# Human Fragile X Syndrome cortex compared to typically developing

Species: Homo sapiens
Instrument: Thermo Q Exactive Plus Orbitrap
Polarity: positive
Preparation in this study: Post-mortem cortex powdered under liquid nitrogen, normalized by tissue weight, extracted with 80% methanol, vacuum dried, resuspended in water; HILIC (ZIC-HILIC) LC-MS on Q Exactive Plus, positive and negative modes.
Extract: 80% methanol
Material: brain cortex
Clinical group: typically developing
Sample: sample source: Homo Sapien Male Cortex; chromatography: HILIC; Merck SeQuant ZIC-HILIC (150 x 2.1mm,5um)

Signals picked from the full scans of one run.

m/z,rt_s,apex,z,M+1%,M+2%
74.097,9,5.6e6,-,-,-
88.076,9,3.7e6,-,-,-
104.107,9,1.9e6,-,-,-
146.980,13,1.8e6,-,-,-
123.055,22,1.6e6,-,-,-
74.097,23,4.8e6,-,-,-
104.107,23,1.5e6,-,-,-
118.086,25,6.3e6,-,-,-
171.113,25,1.5e6,-,-,-
144.982,26,4.7e6,-,-,-
146.980,26,2.1e6,1,3,-
104.107,32,1.4e6,-,-,-
171.149,37,9.0e6,-,-,-
171.113,37,1.6e6,-,-,-
144.982,38,5.7e6,1,5,43
88.076,38,3.8e6,-,-,-
123.055,38,1.6e6,-,-,-
113.108,38,9.4e5,-,-,-
74.097,40,5.9e6,-,-,-
74.097,45,4.6e6,-,-,-
118.086,47,6.4e6,-,-,-
155.154,47,3.6e6,-,-,-
123.055,47,1.6e6,-,-,-
158.096,48,5.4e6,-,-,-
215.154,48,2.7e6,1,14,-
157.079,48,2.4e6,1,6,4
185.111,48,1.2e6,1,9,-
113.108,56,9.9e5,-,-,-
171.113,57,1.5e6,-,-,-
123.055,58,1.5e6,-,-,-
144.982,64,1.3e7,1,4,45
171.149,64,7.8e6,-,-,-
103.956,64,1.3e6,-,-,-
113.108,64,9.3e5,-,-,-
158.096,66,7.4e6,1,12,-
157.079,66,1.6e6,-,-,-
149.023,66,1.4e6,-,-,-
74.097,70,4.5e6,-,-,-
123.055,72,1.6e6,-,-,-
130.159,79,8.4e6,1,9,-
171.149,79,7.0e6,-,-,-
74.097,79,5.5e6,-,-,-
158.096,79,3.6e6,-,-,-
790.559,86,1.4e6,1,47,14
485.289,86,1.4e6,1,29,6
502.316,86,9.2e5,1,32,7
836.543,86,7.7e5,1,55,29
627.534,86,7.7e5,1,43,12
366.139,92,6.0e6,1,15,2
524.371,95,1.0e6,1,30,8
731.605,95,9.1e5,1,50,-
657.234,99,9.4e6,1,28,7
583.324,101,1.6e6,1,32,6
292.102,101,1.4e6,1,13,-
246.152,104,1.4e6,1,14,-
258.243,104,9.3e5,1,17,-
522.355,105,1.6e6,1,29,-
933.508,105,1.4e6,2,97,-
919.492,105,1.1e6,2,104,-
163.112,108,3.7e6,-,-,-
191.143,108,8.3e5,1,14,-
496.340,109,8.8e6,1,29,5
255.159,109,2.3e6,1,16,-
331.205,109,2.1e6,1,20,-
123.081,112,3.6e6,1,11,-
118.086,112,3.5e6,-,-,-
155.154,112,2.8e6,-,-,-
135.081,112,1.0e6,1,10,-
204.105,114,8.2e6,1,10,4
163.112,114,5.7e6,1,11,-
290.269,114,5.5e6,1,17,2
97.065,114,1.5e6,1,7,-
107.049,114,1.1e6,-,-,-
317.189,114,9.1e5,1,26,-
169.086,114,8.5e5,1,9,-
232.100,114,7.8e5,-,-,-
104.107,115,2.1e6,-,-,-
303.173,118,8.0e5,1,23,-
226.180,120,5.9e6,1,14,-
244.191,120,2.1e6,1,10,12
215.154,120,1.8e6,-,-,-
279.170,120,1.4e6,1,16,-
183.102,120,8.1e5,-,-,-
190.090,121,2.7e6,1,8,-
156.138,121,1.2e6,-,-,-
216.105,121,9.5e5,-,-,-
245.186,122,2.3e6,1,11,-
274.110,124,7.7e5,-,-,-
657.235,125,5.6e6,1,27,7
274.092,125,3.8e6,1,13,5
218.085,125,1.9e6,1,10,-
239.149,125,1.9e6,1,10,10
216.069,125,1.7e6,1,7,-
275.142,125,1.3e6,-,-,-
204.069,125,1.2e6,1,7,-
238.107,127,3.5e6,-,-,-
185.128,127,3.4e6,1,8,-
231.170,127,2.8e6,1,13,-
204.123,127,2.7e6,1,9,-
220.096,127,2.7e6,-,-,-
